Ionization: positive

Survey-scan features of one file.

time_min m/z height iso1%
17.00 603.550 9.6e1 -
17.00 340.780 4.4e1 -
17.01 581.574 9.4e1 -
17.01 702.675 7.1e1 -
17.02 643.580 6.7e1 -
17.03 589.552 8.3e1 -
17.03 916.418 3.8e1 -
17.03 569.442 3.2e1 -
17.03 713.669 2.7e1 -
17.04 690.693 9.8e1 -
17.05 565.546 1.0e2 -
17.05 915.439 9.8e1 -
17.05 1066.568 9.6e1 -
17.05 921.453 7.1e1 -
17.05 714.684 7.0e1 -
17.05 689.664 5.9e1 -
17.06 534.494 1.0e2 -
17.06 539.536 9.6e1 -
17.06 615.543 9.3e1 -
17.06 659.618 8.7e1 -
17.06 129.988 3.5e1 -
17.06 528.596 2.8e1 -
17.06 520.482 1.1e2 -
17.06 492.444 6.5e1 -
17.06 754.702 4.7e1 -
17.06 1030.523 4.6e1 -
17.07 631.588 1.0e2 -
17.07 399.312 7.6e1 -
17.07 478.433 4.6e1 -
17.08 146.980 4.5e1 -
17.08 102.086 3.5e1 -
17.09 572.516 8.0e1 -
17.09 542.542 6.9e1 -
17.09 525.506 6.3e1 -
17.09 557.457 3.5e1 -
17.10 663.665 9.1e1 -
17.10 486.481 3.3e1 -
17.11 615.558 8.2e1 -
17.12 651.666 9.6e1 -
17.12 760.752 4.6e1 -
17.12 693.758 3.2e1 -
17.12 530.814 2.8e1 -
17.13 654.609 7.8e1 -
17.13 544.483 6.1e1 -
17.13 907.440 2.7e1 -
17.14 669.633 6.4e1 -
17.14 719.681 5.4e1 -
17.15 625.631 7.9e1 -
17.15 509.483 4.7e1 -
17.15 752.518 4.6e1 -
17.15 1163.510 3.9e1 -
17.16 498.909 1.1e2 -
17.16 265.966 1.0e2 -
17.16 691.675 8.8e1 -
17.16 671.611 5.4e1 -
17.16 401.949 3.6e1 -
17.17 532.473 8.9e1 -
17.17 658.611 1.1e2 -
17.17 572.517 8.8e1 -
17.17 537.510 8.6e1 -
17.17 558.496 7.9e1 -
17.17 717.677 4.9e1 -
17.18 659.617 8.9e1 -
17.18 561.502 8.2e1 -
17.18 129.992 4.0e1 -
17.19 144.984 1.0e2 -
17.19 584.611 8.1e1 -
17.19 693.675 6.2e1 -
17.19 429.307 2.9e1 -
17.20 670.603 8.8e1 -
17.22 563.528 1.1e2 -
17.22 546.487 1.0e2 -
17.22 684.637 8.2e1 -
17.23 584.573 1.1e2 -
17.23 553.542 1.0e2 -
17.23 508.485 1.0e2 -
17.23 512.517 1.0e2 -
17.23 586.529 9.7e1 -
17.23 547.518 5.9e1 -
17.23 906.817 5.0e1 -
17.23 146.985 4.5e1 -
17.24 640.632 8.6e1 -
17.25 634.888 8.9e1 -
17.25 743.482 3.0e1 -
17.26 487.366 1.0e2 -
17.26 645.603 9.7e1 -
17.26 631.575 9.4e1 -
17.26 549.517 9.4e1 -
17.26 555.568 8.3e1 -
17.26 702.869 8.3e1 -
17.26 724.691 4.9e1 -
17.26 938.748 4.4e1 -
17.27 809.848 4.0e1 -
17.27 557.466 3.8e1 -
17.28 623.613 1.1e2 -
17.28 401.934 4.3e1 -
17.28 499.495 3.6e1 -
17.30 537.516 9.1e1 -
17.30 494.463 7.1e1 -
17.30 537.903 6.0e1 -
17.30 1042.795 5.0e1 -
17.31 770.841 1.0e2 -
17.31 569.594 7.3e1 -
17.31 772.736 3.2e1 -
17.32 551.537 1.0e2 -
17.32 494.470 7.0e1 -
17.32 713.668 4.2e1 -
17.33 129.989 4.7e1 -
17.34 508.484 9.5e1 -
17.34 487.375 9.5e1 -
17.34 558.497 7.9e1 -
17.34 484.477 5.0e1 -
17.34 544.468 5.2e1 -
17.35 584.596 9.4e1 -
17.36 525.523 7.2e1 -
17.36 721.741 3.7e1 -
17.37 634.871 1.0e2 -
17.37 532.479 9.9e1 -
17.38 146.982 4.5e1 -
17.39 631.579 9.7e1 -
17.39 714.681 7.0e1 -
17.39 700.674 9.1e1 -
17.39 572.513 8.5e1 -
17.39 498.493 7.2e1 -
17.39 492.458 5.9e1 -
17.39 557.574 4.3e1 -
17.40 539.529 8.2e1 -
17.40 570.578 8.1e1 -
17.40 569.574 7.1e1 -
17.40 585.516 5.8e1 -
17.41 679.689 5.5e1 -
17.42 587.528 7.6e1 -
17.42 506.473 7.3e1 -
17.42 669.598 4.2e1 -
17.43 740.727 4.0e1 -
17.44 487.366 6.4e1 -
17.44 719.699 4.5e1 -
17.44 893.454 3.2e1 -
17.45 686.433 5.2e1 -
17.46 615.548 1.1e2 -
17.46 654.597 9.3e1 -
17.46 508.481 9.0e1 -
17.47 661.638 9.8e1 -
17.47 706.698 9.1e1 -
17.47 549.505 7.7e1 -
17.47 728.699 6.2e1 -
17.47 573.523 5.9e1 -
17.48 577.539 9.8e1 -
17.48 494.467 7.3e1 -
17.49 670.613 8.6e1 -
17.50 512.515 8.9e1 -
17.50 505.467 3.1e1 -
17.50 525.511 6.7e1 -
17.50 754.720 2.9e1 -
17.50 1301.326 2.2e1 -
17.51 659.603 8.4e1 -
17.51 693.702 6.7e1 -
17.51 470.463 4.5e1 -
17.52 532.487 8.6e1 -
17.52 535.490 6.7e1 -
17.52 743.705 2.9e1 -
17.53 643.587 8.6e1 -
17.53 476.416 3.0e1 -
17.53 502.429 3.0e1 -
17.54 581.562 1.0e2 -
17.54 670.631 9.8e1 -
17.54 700.669 9.1e1 -
17.54 675.646 8.6e1 -
17.54 545.475 5.1e1 -
17.54 730.697 5.0e1 -
17.54 495.465 3.5e1 -
17.54 479.425 3.5e1 -
17.54 469.369 2.6e1 -
17.55 144.990 7.2e1 -
17.56 558.484 7.7e1 -
17.56 601.527 9.3e1 -
17.56 614.568 9.1e1 -
17.57 522.497 1.1e2 -
17.57 547.495 6.3e1 -
17.58 906.838 7.9e1 -
17.58 669.598 4.8e1 -
17.58 738.724 3.4e1 -
17.59 469.935 7.2e1 -
17.60 668.620 6.9e1 -
17.60 598.636 4.5e1 -
17.60 570.466 2.9e1 -
17.61 501.389 2.8e1 -
17.61 692.684 8.5e1 -
17.61 1074.718 5.1e1 -
17.62 726.749 3.3e1 -
17.63 534.487 7.5e1 -
17.63 421.324 4.2e1 -
17.64 480.457 4.2e1 -
17.65 603.559 9.4e1 -
17.65 1081.816 7.5e1 -
17.65 839.849 6.7e1 -
17.66 469.928 7.7e1 -
17.66 732.729 7.3e1 -
17.67 674.662 1.0e2 -
17.67 565.534 9.5e1 -
17.67 945.844 7.7e1 -
17.67 144.988 6.5e1 -
17.67 1654.552 6.0e1 -
17.67 710.684 5.0e1 -
17.67 531.442 4.6e1 -
17.68 809.859 9.0e1 -
17.68 586.538 7.9e1 -
17.68 611.498 3.4e1 -
17.69 567.546 8.2e1 -
17.69 663.644 7.1e1 -
17.69 1144.733 5.5e1 -
17.70 526.520 9.5e1 -
17.70 703.864 6.6e1 -
17.70 629.580 6.6e1 -
17.70 598.509 5.3e1 -
17.70 482.458 3.3e1 -
17.71 635.852 5.0e1 -
17.72 536.510 1.1e2 -
17.72 665.671 7.3e1 -
17.72 523.504 5.8e1 -
17.72 1149.769 5.3e1 -
17.73 704.695 1.0e2 -
17.73 575.522 1.0e2 -
17.73 524.504 8.6e1 -
17.73 671.609 5.5e1 -
17.73 401.938 5.0e1 -
17.73 682.613 4.9e1 -
17.74 673.890 8.2e1 -
17.74 587.510 8.1e1 -
17.74 537.509 7.4e1 -
17.74 975.830 5.9e1 -
17.74 684.622 5.8e1 -
17.74 685.648 5.0e1 -
17.74 1451.727 3.6e1 -
17.75 623.612 1.0e2 -
17.75 565.545 9.2e1 -
17.75 714.692 6.4e1 -
17.75 651.537 4.2e1 -
17.75 493.446 3.0e1 -
17.76 716.679 7.3e1 -
17.76 1195.780 2.6e1 -
17.77 760.747 4.7e1 -
17.77 115.088 1.0e2 -
17.77 583.592 6.5e1 -
17.78 679.667 7.8e1 -
17.78 537.906 6.9e1 -
17.78 667.670 6.9e1 -
17.78 533.466 6.2e1 -
17.79 577.543 9.4e1 -
17.79 640.648 7.4e1 -
17.81 726.619 3.2e1 -
17.82 462.815 8.7e1 -
17.82 105.963 8.1e1 -
17.84 270.879 6.5e1 -
17.85 156.968 6.9e1 -
17.86 159.968 1.0e2 -
17.86 242.890 2.9e1 -
17.88 328.892 9.1e1 -
17.88 363.785 5.1e1 -
17.89 112.961 3.1e1 -
17.90 114.973 5.5e1 -
17.90 109.024 4.6e1 -
17.91 139.972 1.0e2 -
17.91 171.995 1.0e2 -
17.91 201.001 8.0e1 -
17.96 578.728 4.7e1 -
17.96 404.807 1.5e1 -
17.97 232.954 4.5e1 -
17.98 159.971 7.0e1 -
17.98 110.521 6.7e1 -
17.98 599.715 2.1e1 -
17.99 155.983 1.8e1 -
17.99 165.447 7.9e1 -
17.99 263.875 2.3e1 -
18.00 173.949 4.9e1 -
18.00 484.790 4.6e1 -
18.00 115.970 1.8e1 -
18.00 306.859 1.7e1 -
18.00 405.307 1.2e1 -
18.01 246.411 3.4e1 -
18.01 262.898 2.0e1 -
18.01 609.637 1.4e1 -
18.02 533.752 2.4e1 -
18.03 131.935 2.2e1 -
18.04 654.662 2.2e1 -
18.05 112.955 1.8e1 -
18.05 223.993 1.7e1 -
18.05 683.633 1.4e1 -
18.05 144.988 3.5e1 -
18.06 100.510 2.6e1 -
18.06 165.985 1.3e1 -
18.07 483.762 1.2e1 -
18.08 258.883 8.9e1 25
18.08 251.947 1.5e1 -
18.09 336.867 3.5e1 -
18.09 275.890 3.0e1 -
18.09 847.549 1.0e1 -
18.10 147.969 7.0e1 -
18.10 111.974 5.5e1 -
18.10 186.459 2.4e1 -
18.11 236.938 3.8e1 -
18.11 411.830 1.1e1 -
18.12 155.993 1.7e1 -
18.12 449.763 1.1e1 -
18.13 334.874 7.8e1 -
18.14 211.934 1.4e1 -
18.15 149.956 3.8e1 -
18.15 126.970 2.1e1 -
18.15 396.278 5.1e0 -
18.16 139.966 7.3e1 -
18.16 140.959 2.4e1 -
18.18 159.971 6.3e1 -
18.18 455.765 2.6e1 -
18.18 195.917 1.2e1 -
18.19 117.937 2.0e1 -
18.20 102.026 6.9e0 -
18.21 142.965 7.2e1 -
18.21 304.882 2.9e1 -
18.22 355.846 1.2e1 -
18.25 128.959 4.4e1 -
18.26 165.453 4.0e1 -
18.26 145.933 2.8e1 -
18.27 385.828 3.8e1 -
18.27 139.027 1.5e1 -
18.27 238.950 1.3e1 -
18.27 110.016 4.2e1 -
18.27 144.981 9.1e0 -
18.28 263.876 2.5e1 -
18.28 384.830 9.1e0 -
18.29 287.885 3.8e1 -
18.29 238.935 2.1e1 -
18.29 140.985 1.2e1 -
18.29 140.951 1.1e1 -
18.30 142.965 6.6e1 -
18.30 310.852 3.6e1 -
18.30 249.387 1.0e1 -
18.31 223.993 1.1e1 -
18.32 258.884 5.1e1 -
18.32 154.997 3.8e1 -
18.32 112.962 1.5e1 -
18.32 273.886 8.1e0 -
18.32 194.921 6.6e0 -
18.33 115.967 1.0e1 -
18.33 135.938 9.0e0 -
18.33 387.823 4.1e0 -
18.34 191.926 1.5e1 -
18.35 149.954 3.7e1 -
18.36 300.892 8.1e0 -
18.37 126.976 7.8e0 -
18.37 377.835 4.1e0 -
18.38 110.019 3.0e1 -
18.38 163.942 8.1e0 -
18.38 174.449 7.1e0 -
18.38 305.882 1.2e1 -
18.38 100.930 4.1e0 -
18.40 111.969 1.8e1 -
18.40 151.943 1.2e1 -
18.41 141.004 1.2e1 -
18.42 111.026 4.1e1 -
18.43 182.982 8.2e1 -
18.43 110.013 1.6e1 -
18.43 130.010 1.1e1 -
18.46 114.966 2.4e1 -
18.46 153.947 1.4e1 -
18.47 105.962 5.1e0 -
18.49 117.943 2.0e1 -
18.49 157.996 1.4e1 -
18.49 408.760 8.1e0 -
18.50 135.938 1.1e1 -
18.51 145.938 4.0e1 -
18.53 234.942 3.3e1 -
18.53 103.962 6.1e0 -
18.53 152.984 5.1e0 -
18.54 143.962 5.0e1 -
18.54 110.015 5.1e0 -
18.56 151.959 1.0e1 -
18.58 119.057 9.1e0 -
18.60 184.991 3.1e1 -
18.61 355.875 5.1e0 -
18.61 406.820 3.0e0 -
18.63 201.010 4.7e0 -
18.65 310.845 1.6e1 -
18.65 100.930 7.1e0 -
18.65 384.824 4.1e0 -
18.66 145.923 1.7e1 -
18.68 142.963 4.4e1 -
18.68 112.958 8.1e0 -
18.68 269.909 2.0e0 -
18.69 163.945 2.0e1 -
18.69 531.716 4.1e0 -
18.70 336.842 1.1e1 -
18.70 105.944 4.1e0 -
18.71 107.001 5.1e0 -
18.73 140.987 8.1e0 -
18.73 101.045 8.1e0 -
18.75 110.976 2.0e0 -
18.76 117.935 2.5e1 -
18.77 139.966 4.3e1 -
18.77 100.927 8.5e0 -
18.78 135.947 3.6e1 -
